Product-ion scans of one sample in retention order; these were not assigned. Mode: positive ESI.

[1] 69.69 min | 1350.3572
(280.9605 20),
(295.0679 3),
(324.9236 14),
(326.8905 6),
(340.9849 40),
(355.0222 81),
(355.9739 2),
(358.8423 2),
(369.1161 6),
(371.1301 1),
(401.0554 1),
(415.0305 9),
(428.1050 1),
(429.0554 100),
(429.7138 4),
(503.0717 41),
(577.1450 7),
(651.1529 2),
(799.2440 1),
(873.0552 1),
(1094.9568 4),
(1111.1976 1),
(1316.6229 5),
(1317.3442 6),
(1332.8958 1)

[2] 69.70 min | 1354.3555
(280.9612 31),
(282.0896 8),
(283.0660 15),
(324.9247 25),
(325.9746 9),
(326.9856 21),
(327.9910 9),
(329.0180 9),
(340.9586 53),
(341.9572 28),
(342.9727 34),
(343.9938 9),
(344.9256 6),
(354.9916 100),
(356.0006 71),
(357.0083 81),
(358.0144 24),
(359.0493 6),
(370.0885 6),
(371.0697 7),
(415.0743 5),
(429.0522 89),
(430.0483 88),
(431.0819 92),
(432.0312 38),
(433.1342 11),
(503.1021 33),
(504.0991 38),
(505.0694 46),
(506.0934 17),
(507.1227 11),
(578.0914 5),
(579.1001 5),
(1099.2721 5),
(1320.5559 11),
(1321.2950 23)

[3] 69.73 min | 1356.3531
(281.0405 20),
(283.1935 15),
(284.2254 5),
(285.1162 10),
(320.0912 5),
(327.0843 13),
(327.7982 5),
(328.8672 10),
(341.0429 25),
(342.0689 23),
(343.0087 28),
(344.1572 6),
(345.0508 12),
(345.7141 4),
(355.1461 34),
(356.1461 41),
(357.0805 62),
(358.1428 13),
(359.1593 6),
(402.9004 7),
(429.1437 22),
(430.1346 43),
(431.0795 100),
(432.1334 59),
(433.1389 26),
(434.0517 7),
(503.2506 12),
(504.1219 14),
(505.2482 43),
(506.1835 8),
(507.0903 22),
(579.2638 7),
(655.3361 10),
(1027.1881 5),
(1321.5343 7),
(1323.2775 10)

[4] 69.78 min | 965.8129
(312.2988 3),
(339.3334 3),
(340.2664 4),
(482.4936 3),
(603.6115 18),
(604.6018 48),
(616.5831 3),
(619.3749 16),
(620.5095 24),
(621.5175 3),
(624.2353 4),
(627.5922 3),
(628.6656 9),
(630.3949 3),
(631.5432 6),
(640.7247 3),
(644.5297 4),
(650.5258 4),
(651.6398 3),
(664.6656 8),
(665.6182 12),
(666.6094 22),
(668.6635 6),
(678.6157 4),
(690.5859 4),
(692.6039 7),
(709.6810 3),
(789.7462 3),
(890.8082 3),
(905.8582 3),
(924.9504 3),
(930.8103 41),
(931.8580 3),
(947.8184 41),
(948.8118 100),
(949.5619 5)

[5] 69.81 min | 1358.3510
(281.0555 8),
(282.0135 8),
(283.0507 21),
(284.9731 9),
(297.0366 11),
(324.9927 10),
(327.0949 7),
(327.9948 14),
(341.0401 16),
(341.9441 12),
(343.0185 45),
(344.8621 21),
(347.1406 11),
(354.9863 69),
(355.9257 36),
(357.0183 100),
(358.0135 48),
(358.9861 46),
(360.0740 17),
(361.1537 7),
(416.9462 9),
(429.0023 47),
(430.1277 53),
(431.0747 64),
(432.1580 45),
(433.0862 51),
(434.1797 7),
(434.9995 15),
(505.1234 32),
(505.9615 36),
(507.0961 39),
(1100.3837 8),
(1102.2788 14),
(1129.7816 7),
(1325.0054 15),
(1358.3572 61)

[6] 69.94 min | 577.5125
(120.9921 2),
(123.0892 3),
(125.1273 1),
(135.0368 4),
(137.0656 3),
(139.1130 1),
(149.0909 3),
(151.0565 3),
(153.1128 2),
(163.1161 2),
(165.1633 3),
(177.1796 1),
(179.1477 1),
(191.1870 1),
(205.1827 1),
(221.1430 2),
(237.2131 2),
(238.2327 1),
(239.1847 24),
(240.1388 1),
(245.2547 1),
(247.1592 11),
(264.2661 1),
(265.2259 58),
(266.2386 1),
(297.2984 1),
(303.2580 1),
(313.2623 8),
(320.2956 1),
(321.2570 10),
(323.3402 1),
(341.3709 1),
(503.4533 8),
(521.5591 2),
(559.5427 3),
(577.5209 100)

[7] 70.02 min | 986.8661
(225.0618 8),
(269.2497 7),
(310.2337 6),
(355.4053 12),
(519.4928 7),
(577.3928 8),
(592.8138 7),
(601.6968 5),
(627.7063 16),
(639.5864 22),
(641.6127 100),
(651.5495 5),
(657.6853 6),
(659.5529 7),
(665.5925 97),
(667.5548 11),
(671.6592 20),
(684.5172 5),
(685.5992 9),
(687.5106 8),
(706.6089 7),
(807.8097 6),
(817.7584 5),
(893.9246 8),
(908.7051 6),
(910.8451 8),
(911.8367 7),
(912.8119 6),
(926.8632 7),
(929.0385 12),
(941.7706 6),
(942.8181 7),
(952.6719 6),
(968.8221 70),
(969.8796 77),
(970.6617 6)

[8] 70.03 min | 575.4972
(121.0449 5),
(123.0450 5),
(133.0026 5),
(135.0338 10),
(137.0423 6),
(147.0958 6),
(149.0820 11),
(151.0841 5),
(161.1410 7),
(163.0799 12),
(165.0371 3),
(173.1421 3),
(175.1618 9),
(177.1680 6),
(189.0646 6),
(191.0750 4),
(203.0493 4),
(221.1841 6),
(235.1947 3),
(237.1367 9),
(239.1503 29),
(245.1464 26),
(247.1340 3),
(249.1046 5),
(263.1430 55),
(265.1820 11),
(301.2104 7),
(313.1888 41),
(319.1863 100),
(321.2276 3),
(335.2340 5),
(339.2680 7),
(483.3890 5),
(501.4314 19),
(519.4481 6),
(557.4373 4)

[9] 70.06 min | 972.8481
(279.2552 4),
(311.2277 10),
(313.2169 4),
(339.3287 5),
(341.3520 22),
(369.2914 4),
(385.3077 5),
(577.5388 14),
(599.6367 5),
(605.8553 4),
(615.4719 5),
(621.5746 4),
(625.6533 14),
(626.7172 6),
(627.5566 100),
(628.2812 4),
(629.6934 5),
(641.5580 5),
(649.6505 13),
(650.5591 5),
(651.6166 39),
(653.7036 9),
(671.5446 10),
(673.4496 5),
(675.5829 6),
(690.6492 5),
(691.7026 4),
(699.6064 12),
(764.4990 4),
(845.7412 4),
(856.5980 4),
(895.8953 6),
(920.1346 4),
(937.7184 9),
(954.8063 19),
(955.7727 84)

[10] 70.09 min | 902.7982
(340.2740 2),
(576.5466 2),
(577.5118 3),
(578.5594 2),
(579.5580 3),
(580.6089 2),
(581.6437 1),
(601.5696 24),
(602.5584 84),
(603.5281 100),
(604.5489 33),
(605.5626 36),
(606.4723 1),
(628.5604 2),
(629.5659 3),
(630.5563 2),
(631.5675 2),
(867.7506 10),
(884.7773 5),
(885.7959 91),
(886.5295 3)

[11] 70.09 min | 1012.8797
(233.2853 8),
(291.2772 6),
(311.1940 10),
(385.3527 11),
(393.4089 6),
(503.4465 14),
(563.5348 7),
(582.4169 8),
(591.7275 23),
(603.3996 9),
(605.5789 8),
(623.5515 6),
(626.0348 7),
(665.7316 16),
(667.6240 100),
(669.6122 10),
(671.5774 6),
(691.7561 17),
(693.6275 6),
(697.7512 12),
(708.7854 15),
(725.6697 9),
(756.9082 12),
(788.5093 18),
(840.4834 7),
(874.8301 9),
(896.2433 7),
(905.8861 8),
(915.7913 12),
(927.9113 7),
(934.6572 8),
(944.0278 9),
(977.8871 15),
(980.8259 13),
(995.3375 68),
(995.9885 24)

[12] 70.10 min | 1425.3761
(324.9973 26),
(327.0803 18),
(341.0232 46),
(342.1461 18),
(342.9875 10),
(345.0047 12),
(355.1504 32),
(356.0218 30),
(357.1870 17),
(415.0319 25),
(429.0878 100),
(430.0455 33),
(431.1748 28),
(503.0948 37),
(504.1499 3),
(505.0625 31),
(651.8329 5),
(1020.9395 10),
(1408.2792 17)

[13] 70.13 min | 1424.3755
(325.0106 5),
(327.0108 45),
(341.1533 27),
(355.1941 25),
(429.0198 100),
(489.2986 10),
(502.8288 45),
(1391.2183 16)

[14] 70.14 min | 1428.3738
(325.1089 52),
(326.3111 5),
(327.0135 93),
(341.0075 36),
(356.0922 35),
(358.0693 19),
(369.0922 70),
(370.2739 47),
(415.8684 47),
(428.9964 100),
(430.1930 45),
(431.0991 69),
(432.1192 8),
(504.0883 12),
(504.9064 55),
(576.4749 29),
(581.2897 12),
(652.1078 33),
(1172.2415 29)

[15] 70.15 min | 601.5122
(133.0702 4),
(135.0475 10),
(145.0739 3),
(147.0330 4),
(149.0789 10),
(151.1448 4),
(161.0550 5),
(163.1024 11),
(165.0950 3),
(175.0915 8),
(177.1348 7),
(189.1116 5),
(191.1427 4),
(203.1774 3),
(245.1534 18),
(247.2060 13),
(249.1246 5),
(263.1805 41),
(265.1920 50),
(277.2357 3),
(301.1991 5),
(313.2387 3),
(319.2398 80),
(321.2753 12),
(335.2406 6),
(337.2294 15),
(339.2481 34),
(345.2534 3),
(433.4402 3),
(489.4621 4),
(509.4650 16),
(527.4656 43),
(545.4734 46),
(565.5479 3),
(583.4890 11),
(601.5195 100)

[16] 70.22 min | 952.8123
(313.2295 3),
(314.2452 1),
(339.2063 2),
(340.2236 2),
(341.2810 2),
(577.5149 5),
(578.6121 13),
(579.5691 9),
(602.6068 2),
(603.5786 6),
(604.5588 11),
(605.5326 11),
(625.5665 1),
(626.5577 3),
(627.5395 4),
(628.5609 3),
(629.5878 6),
(630.4933 10),
(631.5571 12),
(632.5927 3),
(633.7498 2),
(649.6052 3),
(650.5466 8),
(651.6043 12),
(652.5812 9),
(653.5389 12),
(654.5590 6),
(655.6454 7),
(677.5410 2),
(678.6324 8),
(679.5920 13),
(917.7651 5),
(934.8816 4),
(935.7742 100),
(936.3866 5),
(937.2063 1)

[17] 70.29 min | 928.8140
(599.6398 1),
(600.5547 3),
(601.5706 7),
(602.5546 12),
(603.5524 12),
(604.5540 6),
(605.5632 7),
(627.5920 6),
(628.5641 20),
(629.5668 28),
(630.5563 12),
(631.5795 15),
(632.5701 2),
(633.6656 1),
(654.5549 1),
(655.5837 2),
(893.8092 8),
(910.9788 8),
(911.8120 100),
(912.5186 3)

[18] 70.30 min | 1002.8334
(313.3192 2),
(315.3191 1),
(339.2677 3),
(341.2711 2),
(395.1979 1),
(601.5261 2),
(625.5298 5),
(627.5602 6),
(629.5649 8),
(649.5593 4),
(651.5544 5),
(652.5978 3),
(653.6124 19),
(654.7024 2),
(655.5979 21),
(656.6097 17),
(657.6022 18),
(658.5701 1),
(659.5859 1),
(673.6886 1),
(674.6368 2),
(675.5383 3),
(677.5676 8),
(679.5836 7),
(680.6091 1),
(681.6571 5),
(700.6323 2),
(701.5751 3),
(703.5704 17),
(705.5997 6),
(707.6898 1),
(729.5957 8),
(875.7975 1),
(967.8492 6),
(985.8409 100),
(986.6001 5)

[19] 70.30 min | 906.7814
(293.2050 2),
(311.2619 4),
(559.4604 2),
(561.5175 100),
(562.3451 1),
(563.5547 2),
(577.5639 1),
(585.6244 5),
(587.6315 2),
(591.5652 1),
(597.4875 1),
(598.4583 1),
(599.5325 3),
(600.5349 2),
(601.5648 2),
(603.5754 1),
(604.6194 1),
(605.4993 1),
(607.5348 2),
(609.4670 15),
(621.5305 2),
(623.5382 10),
(624.5261 7),
(625.5347 10),
(626.5062 7),
(627.5866 1),
(633.5935 3),
(647.4852 8),
(649.4821 25),
(650.5990 5),
(651.5985 2),
(871.8097 5),
(888.8616 2),
(889.7432 76),
(890.6886 1)

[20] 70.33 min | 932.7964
(95.0844 80),
(109.1000 63),
(123.1092 31),
(123.1165 42),
(147.1140 46),
(164.8681 35),
(171.1153 35),
(184.0730 100),
(204.2538 34),
(241.2362 32),
(283.2302 33),
(289.2590 31),
(306.8437 37),
(322.8784 42),
(567.5074 35),
(601.4949 51),
(617.4399 34),
(617.5096 68),
(619.5323 59),
(650.5142 83),
(682.9761 38),
(707.1935 39),
(733.2119 37),
(745.4757 38),
(811.2515 33),
(860.8487 33)

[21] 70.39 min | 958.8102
(311.2234 5),
(579.6259 3),
(601.5635 4),
(609.7767 3),
(611.5378 46),
(613.5648 8),
(617.4850 3),
(619.6316 4),
(624.5298 2),
(629.5485 5),
(635.6738 5),
(637.6371 19),
(638.5558 3),
(639.6279 5),
(641.5847 2),
(643.5587 8),
(645.6595 4),
(650.6053 2),
(652.9099 2),
(659.4713 5),
(661.6367 3),
(673.7222 4),
(675.2826 4),
(676.6192 3),
(677.5487 6),
(678.5728 2),
(685.6146 4),
(699.6272 7),
(700.6560 2),
(701.6422 2),
(898.6888 2),
(900.2463 3),
(905.8286 2),
(923.8746 17),
(940.8309 14),
(941.8807 100)

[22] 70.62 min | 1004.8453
(341.2715 2),
(342.2925 1),
(601.5682 1),
(627.5177 4),
(628.5891 2),
(629.6504 3),
(630.6169 2),
(631.6780 2),
(649.5340 1),
(650.5874 2),
(651.5876 4),
(653.5373 3),
(654.6298 4),
(655.6221 7),
(656.5942 7),
(657.6212 16),
(658.5834 27),
(659.5906 28),
(660.4927 2),
(677.6570 2),
(679.6808 7),
(681.6891 5),
(682.6174 7),
(683.5572 9),
(684.6129 1),
(701.6316 2),
(702.5582 6),
(703.6384 10),
(704.6571 3),
(705.6379 9),
(707.5704 8),
(730.7332 1),
(731.6631 2),
(969.7991 7),
(987.7986 100),
(988.6267 3)

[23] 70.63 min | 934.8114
(100.1102 23),
(101.8925 13),
(131.0843 20),
(184.0729 38),
(204.8582 14),
(215.1766 17),
(242.8809 15),
(286.8824 15),
(293.2208 48),
(311.2342 100),
(312.2369 68),
(385.8297 17),
(547.7393 18),
(605.5385 21),
(606.5389 23),
(764.8734 15),
(784.1243 15),
(789.8184 19)

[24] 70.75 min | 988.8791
(295.1917 29),
(312.2217 21),
(368.2648 16),
(546.6367 18),
(579.8967 51),
(591.5532 31),
(595.6971 18),
(603.5162 26),
(604.6525 25),
(613.5430 20),
(619.7059 20),
(620.7859 25),
(628.5386 26),
(642.6390 26),
(643.7026 41),
(645.4144 35),
(647.5565 15),
(656.7355 17),
(659.4996 39),
(665.7198 19),
(667.6448 16),
(671.5303 16),
(690.6295 30),
(706.6475 52),
(708.6638 17),
(724.6661 29),
(731.1962 19),
(757.2786 19),
(784.8237 18),
(810.6593 16),
(900.6436 27),
(928.6567 21),
(930.9878 28),
(957.1389 22),
(970.9110 100),
(971.8700 56)

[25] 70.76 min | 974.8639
(492.4353 5),
(501.5475 8),
(551.4920 5),
(577.5415 6),
(579.5125 22),
(583.5677 9),
(599.5997 7),
(603.3167 6),
(605.6154 23),
(623.5925 10),
(625.5978 16),
(627.5238 23),
(629.5085 50),
(631.6697 13),
(653.5702 24),
(655.8915 10),
(673.7078 13),
(675.4407 5),
(683.6978 7),
(701.5416 13),
(735.7568 5),
(771.6805 6),
(788.4609 5),
(789.7623 5),
(807.5989 6),
(833.6946 7),
(877.9454 8),
(897.9230 18),
(914.7119 6),
(921.9124 14),
(923.7726 5),
(939.8665 34),
(944.7438 5),
(956.7712 21),
(957.8647 100),
(974.8682 40)

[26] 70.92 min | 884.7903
(311.2201 3),
(312.3000 2),
(535.6014 5),
(537.6465 16),
(538.5508 39),
(539.6140 32),
(551.5741 3),
(561.6108 7),
(563.6427 1),
(579.7185 1),
(580.5416 2),
(585.5381 3),
(587.6554 11),
(589.5669 1),
(598.4642 1),
(599.5181 1),
(600.6347 6),
(601.5090 2),
(610.5870 6),
(611.5461 9),
(613.5318 2),
(624.5840 2),
(625.6608 8),
(626.5378 10),
(627.5412 17),
(628.5718 4),
(629.5697 1),
(849.8403 2),
(866.7378 5),
(867.7974 100),
(868.9399 1),
(884.7877 4)

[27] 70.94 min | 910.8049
(287.2672 6),
(311.2008 3),
(312.2013 4),
(563.5667 22),
(564.5409 65),
(565.5408 59),
(577.6620 6),
(579.6243 4),
(580.5963 4),
(587.6370 4),
(589.5388 3),
(593.6731 3),
(594.5328 5),
(605.6321 4),
(606.6371 7),
(609.6858 4),
(610.5633 9),
(611.6418 12),
(613.6727 3),
(619.5482 3),
(625.5383 8),
(626.5625 16),
(627.6641 10),
(628.6755 4),
(629.6371 5),
(636.6176 6),
(637.6742 10),
(651.7091 5),
(652.6499 10),
(653.6240 17),
(654.6469 7),
(655.5731 6),
(857.8344 4),
(875.8855 5),
(892.7823 20),
(893.7926 100)

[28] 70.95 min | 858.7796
(184.0599 2),
(313.3418 2),
(441.3418 7),
(442.4190 6),
(443.3532 2),
(444.4710 3),
(467.5241 2),
(495.5396 1),
(509.4950 27),
(510.5423 2),
(535.5378 3),
(537.5366 5),
(559.4802 5),
(561.5072 7),
(563.6085 11),
(573.7147 2),
(579.5289 2),
(585.4604 12),
(587.5591 2),
(591.2988 2),
(592.4896 10),
(593.6174 2),
(599.4857 3),
(600.5078 15),
(601.5071 23),
(602.4910 8),
(613.6956 3),
(627.5898 4),
(629.5771 4),
(689.7560 4),
(717.7651 4),
(798.6660 2),
(823.7535 4),
(840.6650 7),
(841.7455 100),
(842.8627 2)

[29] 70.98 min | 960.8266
(577.5327 2),
(579.6770 2),
(585.6363 2),
(587.5341 3),
(601.6180 3),
(605.6390 2),
(611.5963 20),
(613.5312 12),
(615.6136 19),
(623.6112 3),
(624.6902 2),
(627.4116 2),
(629.6738 3),
(635.7034 3),
(637.6193 4),
(639.6393 13),
(641.6991 2),
(645.6673 8),
(647.7592 2),
(649.5477 2),
(652.5889 2),
(656.5508 2),
(657.7495 2),
(659.7147 3),
(661.5621 4),
(675.6627 3),
(677.6259 4),
(678.6731 4),
(680.6240 4),
(687.7329 2),
(701.6510 10),
(704.7875 2),
(780.4031 2),
(925.8038 13),
(942.8705 9),
(943.8339 100)

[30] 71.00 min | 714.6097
(161.1912 1),
(215.1944 1),
(220.1864 2),
(233.1858 1),
(243.1710 2),
(257.2303 2),
(310.3513 1),
(369.2645 100),
(369.9877 3),
(415.1502 2),
(424.3655 2),
(469.4734 1),
(477.4725 2),
(551.5958 4),
(553.5603 2),
(573.5828 4),
(588.4033 1),
(610.6536 2),
(650.5585 2),
(654.5132 1),
(655.3917 2),
(657.3754 1),
(670.5461 3),
(679.5240 4),
(686.8108 2),
(695.7207 1),
(696.7528 13),
(697.6598 29)

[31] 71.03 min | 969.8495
(313.3035 4),
(593.5887 6),
(594.7731 5),
(605.6301 5),
(606.6890 4),
(611.6188 5),
(613.5479 6),
(619.6090 9),
(620.6354 6),
(621.5785 8),
(622.5076 9),
(623.5790 20),
(624.5687 28),
(627.6694 4),
(639.6349 5),
(641.6531 11),
(648.4564 5),
(649.6063 5),
(650.4813 6),
(653.6245 4),
(654.5320 9),
(655.5033 7),
(667.6880 5),
(668.7188 11),
(669.6753 7),
(670.6410 9),
(671.6558 7),
(680.6511 6),
(681.5371 5),
(695.6952 4),
(696.5920 16),
(727.6736 5),
(910.0436 5),
(934.9464 14),
(952.1392 31),
(952.8387 100)

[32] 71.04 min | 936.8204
(131.0839 35),
(137.8764 26),
(285.2204 32),
(295.2390 34),
(313.2503 100),
(314.2505 42),
(340.2697 35),
(341.3030 53),
(378.9158 27),
(435.7495 29),
(447.4108 28),
(605.5436 34),
(606.5283 46),
(694.3502 24)

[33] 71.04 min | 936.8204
(313.2836 3),
(369.3740 4),
(579.5328 2),
(580.6771 3),
(586.6819 3),
(587.5529 9),
(589.5790 14),
(590.5455 37),
(591.5771 38),
(603.5245 3),
(605.6713 5),
(606.6068 4),
(610.5737 2),
(611.5613 3),
(613.6388 4),
(614.5490 6),
(615.5599 7),
(617.6130 2),
(632.6196 2),
(636.7037 3),
(637.6165 7),
(639.5893 4),
(650.5402 2),
(651.6383 11),
(652.6341 14),
(653.5524 11),
(654.5880 5),
(655.6738 3),
(677.6194 2),
(678.6334 6),
(679.6836 12),
(680.6370 3),
(901.7821 7),
(919.1411 20),
(919.8149 100),
(920.6198 4)

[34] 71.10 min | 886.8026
(289.1814 11),
(290.1280 6),
(313.2538 3),
(341.3654 4),
(345.2222 6),
(346.2585 5),
(527.4881 12),
(528.5500 13),
(537.5426 5),
(538.4937 11),
(539.4886 10),
(545.6013 5),
(546.5911 12),
(552.5791 5),
(555.5568 3),
(556.5870 6),
(563.6185 3),
(564.6227 8),
(565.5858 9),
(574.5752 5),
(579.5224 11),
(580.5195 22),
(601.4794 60),
(602.5123 100),
(603.4803 10),
(604.5018 13),
(606.5487 7),
(612.5580 5),
(613.5342 9),
(627.5056 3),
(629.5470 26),
(630.5076 55),
(850.8708 3),
(867.9274 6),
(868.8042 82),
(869.7996 60)

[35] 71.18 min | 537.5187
(99.1381 13),
(113.0995 16),
(123.0551 4),
(127.0205 22),
(137.1357 8),
(139.1705 3),
(141.1513 23),
(151.0653 6),
(155.0892 17),
(165.1349 6),
(169.1679 11),
(183.2344 8),
(197.2530 2),
(211.2577 2),
(219.0742 2),
(224.1524 2),
(225.1845 28),
(239.2184 13),
(246.9869 2),
(253.2588 4),
(257.2002 4),
(263.2624 28),
(281.1760 100),
(282.0748 11),
(297.1817 28),
(309.3130 5),
(445.2698 2),
(477.5406 2),
(478.3777 2),
(479.3651 2),
(496.0663 2),
(504.1568 9),
(505.1599 5),
(519.4478 23),
(520.1830 35),
(521.1758 11)

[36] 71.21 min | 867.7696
(215.2646 1),
(269.1662 2),
(281.2238 2),
(287.1957 10),
(289.3206 1),
(295.2917 4),
(313.2056 19),
(369.3244 4),
(371.3439 2),
(537.5300 100),
(538.4551 2),
(551.5051 6),
(552.5870 5),
(553.4683 2),
(555.5668 1),
(563.5334 20),
(565.6318 2),
(566.6194 2),
(567.6047 2),
(568.6229 1),
(578.4878 1),
(579.5022 3),
(580.6069 2),
(583.4802 2),
(585.5248 7),
(592.6101 2),
(593.5643 6),
(594.5288 10),
(599.5392 1),
(601.5113 1),
(611.5529 64),
(612.5017 1),
(625.5122 25),
(627.5417 17),
(783.7598 1),
(849.7786 14)

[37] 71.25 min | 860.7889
(241.2092 1),
(287.2172 2),
(288.2954 3),
(443.3961 1),
(448.5364 1),
(517.5560 1),
(533.6771 2),
(537.5114 13),
(538.5356 35),
(539.5175 38),
(561.6003 14),
(563.5721 18),
(565.6851 2),
(575.4495 7),
(576.4406 2),
(577.6495 5),
(578.6686 2),
(586.5109 10),
(587.5493 35),
(589.5979 4),
(593.5424 2),
(594.5024 1),
(600.9739 3),
(601.6882 4),
(602.4395 3),
(603.5418 11),
(604.5621 5),
(605.6796 1),
(615.5598 1),
(691.8207 1),
(719.8107 2),
(801.4431 1),
(825.7642 5),
(842.5499 6),
(843.7418 100),
(844.4001 4)

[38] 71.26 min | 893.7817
(295.2479 4),
(313.1852 15),
(315.2506 2),
(339.2753 2),
(369.3609 5),
(371.2600 3),
(537.5437 4),
(553.4677 3),
(561.5444 4),
(563.5479 100),
(577.5220 14),
(578.5645 16),
(579.5684 4),
(581.5771 2),
(589.5414 5),
(591.5913 4),
(592.5872 5),
(593.5912 11),
(594.5483 14),
(595.5522 3),
(596.6151 2),
(605.6628 4),
(609.5306 2),
(611.5424 52),
(613.6541 3),
(618.6267 2),
(619.5593 9),
(620.5580 10),
(625.5156 7),
(627.4860 5),
(637.5291 21),
(651.5343 25),
(653.5383 17),
(875.7645 13),
(876.7955 5),
(893.7903 23)

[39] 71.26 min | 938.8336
(297.2939 10),
(313.3143 6),
(315.2123 54),
(316.1975 23),
(339.2923 7),
(341.2634 16),
(342.3238 5),
(343.2803 12),
(371.2429 23),
(372.2647 14),
(399.3202 8),
(577.5613 7),
(578.5304 7),
(579.6244 16),
(580.5432 12),
(589.5663 6),
(590.5682 6),
(591.5730 10),
(605.5665 50),
(606.5228 48),
(607.5192 7),
(625.4114 5),
(627.5483 6),
(628.5306 7),
(653.5385 100),
(654.5551 89),
(655.5699 41),
(656.5747 51),
(657.5386 6),
(681.5817 36),
(682.5806 41),
(840.7994 7),
(854.7670 5),
(919.8262 41),
(920.8262 88),
(921.8022 57)

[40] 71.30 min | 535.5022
(121.1087 8),
(123.1141 16),
(127.1520 9),
(135.1105 22),
(141.1747 22),
(149.1599 19),
(155.1335 9),
(163.1499 20),
(177.1628 19),
(191.1594 7),
(197.1229 6),
(205.1940 10),
(211.1752 7),
(219.2218 10),
(225.2765 16),
(229.1427 6),
(235.1825 15),
(237.2144 17),
(247.2263 9),
(249.2648 6),
(253.1648 35),
(261.2250 13),
(263.2928 18),
(269.3025 15),
(279.2804 17),
(281.0868 89),
(289.2801 52),
(293.1971 8),
(295.3234 26),
(297.2385 6),
(307.3276 82),
(323.3831 17),
(477.2318 6),
(503.2084 26),
(517.5360 38),
(519.0649 100)

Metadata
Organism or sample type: Mus musculus
This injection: material: lung; strain: C57BL/6J; method: LC-MS/MS lipidomics, HSS T3 column, Velos Orbitrap, positive mode
Dataset: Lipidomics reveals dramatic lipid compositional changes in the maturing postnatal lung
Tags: lipidomics, metabolomics, lung, development, proteomics
